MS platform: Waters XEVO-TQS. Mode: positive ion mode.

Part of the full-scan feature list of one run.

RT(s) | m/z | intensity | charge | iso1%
251 | 145.195 | 1.3e7 | - | -
251 | 570.643 | 9.5e6 | - | -
254 | 180.983 | 2.0e7 | - | -
254 | 181.047 | 1.8e7 | - | -
254 | 181.111 | 1.7e7 | - | -
254 | 181.239 | 1.7e7 | - | -
254 | 180.663 | 1.4e7 | - | -
254 | 139.561 | 1.4e7 | - | -
254 | 129.061 | 1.2e7 | - | -
254 | 833.714 | 8.9e6 | - | -
257 | 140.265 | 1.8e7 | - | -
257 | 180.791 | 1.7e7 | - | -
257 | 139.625 | 1.7e7 | - | -
257 | 181.175 | 1.6e7 | - | -
257 | 181.303 | 1.4e7 | - | -
257 | 140.329 | 1.2e7 | - | -
257 | 832.626 | 1.0e7 | - | -
257 | 833.970 | 9.4e6 | - | -
257 | 349.031 | 8.3e6 | - | -
260 | 139.689 | 2.1e7 | - | -
260 | 180.599 | 1.3e7 | - | -
260 | 686.115 | 1.1e7 | - | -
260 | 833.074 | 1.1e7 | - | -
260 | 542.286 | 1.0e7 | - | -
260 | 833.906 | 9.1e6 | - | -
264 | 180.919 | 1.8e7 | - | -
264 | 686.243 | 1.0e7 | - | -
264 | 833.138 | 1.0e7 | - | -
264 | 833.650 | 1.0e7 | - | -
264 | 685.347 | 9.6e6 | - | -
264 | 833.330 | 9.1e6 | - | -
264 | 570.067 | 8.7e6 | - | -
295 | 414.966 | 1.4e7 | - | -
295 | 415.030 | 1.4e7 | - | -
305 | 144.747 | 1.4e7 | - | -
308 | 144.683 | 1.2e7 | - | -
308 | 487.877 | 1.0e7 | - | -
311 | 460.543 | 8.1e6 | - | -
314 | 459.775 | 1.8e7 | - | -
314 | 180.791 | 1.2e7 | - | -
